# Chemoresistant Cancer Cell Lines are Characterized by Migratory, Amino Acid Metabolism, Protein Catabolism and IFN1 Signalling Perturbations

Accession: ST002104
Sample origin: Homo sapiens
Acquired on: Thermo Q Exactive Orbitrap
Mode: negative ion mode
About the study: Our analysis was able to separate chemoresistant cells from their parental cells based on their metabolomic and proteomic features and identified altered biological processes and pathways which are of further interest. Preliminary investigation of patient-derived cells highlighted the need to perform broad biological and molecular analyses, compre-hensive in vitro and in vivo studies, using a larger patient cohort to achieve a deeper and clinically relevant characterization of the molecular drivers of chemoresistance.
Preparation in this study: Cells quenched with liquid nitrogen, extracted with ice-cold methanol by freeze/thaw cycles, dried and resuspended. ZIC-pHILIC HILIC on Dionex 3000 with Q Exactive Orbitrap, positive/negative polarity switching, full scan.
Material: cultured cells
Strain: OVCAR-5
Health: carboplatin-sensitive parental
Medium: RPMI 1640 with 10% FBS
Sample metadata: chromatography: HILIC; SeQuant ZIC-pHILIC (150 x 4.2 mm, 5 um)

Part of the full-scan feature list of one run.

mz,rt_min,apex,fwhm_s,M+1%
508.042,13.82,4.7e5,12,-
205.812,13.82,3.3e5,16,-
203.814,13.82,2.6e5,8,-
305.869,13.82,2.4e5,13,-
597.179,13.82,2.4e5,6,-
244.067,13.82,2.4e5,11,-
192.988,13.84,2.4e6,12,-
243.046,13.84,9.9e5,15,-
446.041,13.84,7.9e5,13,-
226.048,13.84,5.9e5,12,-
219.003,13.84,5.7e5,12,-
370.140,13.84,4.9e5,8,-
424.059,13.85,1.4e6,13,-
330.662,13.85,6.3e5,19,-
438.173,13.85,3.7e5,9,-
278.970,13.85,3.4e5,13,-
152.996,13.85,3.2e5,14,-
165.019,13.85,3.2e5,27,-
230.019,13.85,2.8e5,14,-
309.018,13.87,4.0e5,13,-
205.800,13.87,2.8e5,14,-
341.080,13.87,2.6e5,13,-
276.713,13.87,2.5e5,27,-
205.858,13.87,2.4e5,7,-
334.657,13.91,5.1e5,18,-
328.664,13.91,2.9e5,15,-
134.854,13.91,2.4e5,46,-
238.756,13.93,9.2e5,23,-
332.659,13.93,7.5e5,18,-
161.884,13.93,3.4e5,16,-
159.886,13.97,3.4e5,25,-
283.068,13.97,3.1e5,24,-
251.780,13.99,2.5e5,25,-
214.798,14.00,2.6e6,23,-
212.800,14.00,1.7e6,24,-
218.793,14.00,4.7e5,18,-
326.028,14.00,2.3e5,15,-
216.795,14.02,1.5e6,22,-
559.814,14.02,3.0e5,14,-
304.047,14.03,7.8e5,21,-
202.900,14.03,2.8e5,30,-
314.900,14.03,2.5e5,26,-
339.086,14.05,4.0e5,12,-
96.988,14.05,3.9e5,10,-
930.688,14.05,3.7e5,17,-
579.814,14.05,2.7e5,13,-
347.885,14.06,1.9e6,30,12
220.902,14.06,3.3e5,30,-
131.035,14.08,5.4e5,23,-
367.881,14.09,1.1e6,27,-
401.369,14.09,3.0e5,9,-
196.054,14.11,5.7e5,13,-
218.067,14.12,7.1e5,12,-
176.817,14.12,2.9e5,37,-
1014.669,14.12,2.5e5,19,-
90.028,14.14,5.7e5,26,-
178.815,14.14,4.4e5,56,-
665.777,14.14,3.0e5,15,-
168.973,14.14,2.6e5,15,-
146.979,14.15,2.8e5,21,-
824.724,14.17,8.3e5,30,-
205.867,14.17,3.3e5,12,-
165.040,14.20,4.8e5,15,-
429.919,14.20,2.8e5,10,-
444.402,14.20,2.5e5,10,-
94.980,14.21,2.1e6,84,-
96.988,14.21,5.9e5,10,-
297.988,14.21,4.6e5,6,-
163.963,14.21,3.7e5,22,-
391.419,14.21,3.0e5,15,-
257.997,14.23,8.2e5,13,-
150.017,14.23,8.1e5,13,-
718.759,14.23,6.3e5,31,-
203.869,14.23,3.2e5,24,-
413.416,14.23,2.8e5,12,-
307.761,14.23,2.4e5,15,-
303.765,14.24,1.4e6,7,-
190.009,14.24,1.1e6,13,-
301.767,14.24,1.1e6,10,-
305.763,14.24,7.9e5,13,-
363.960,14.24,7.7e5,8,-
168.027,14.24,6.4e5,13,-
236.015,14.24,5.9e5,12,-
295.973,14.24,3.5e5,9,-
487.935,14.24,2.8e5,10,-
255.981,14.24,2.7e5,8,-
88.040,14.26,2.0e6,4,-
447.944,14.26,1.5e6,9,14
192.025,14.26,1.4e6,14,-
128.035,14.26,1.1e6,17,13
276.007,14.26,1.0e6,11,-
283.090,14.26,6.4e5,10,-
295.906,14.26,5.4e5,26,-
190.943,14.26,4.8e5,25,-
218.828,14.26,4.7e5,15,-
298.015,14.26,3.9e5,8,-
210.036,14.26,2.9e5,13,-
164.964,14.26,2.9e5,18,-
193.059,14.26,2.8e5,14,-
593.903,14.26,2.6e5,14,-
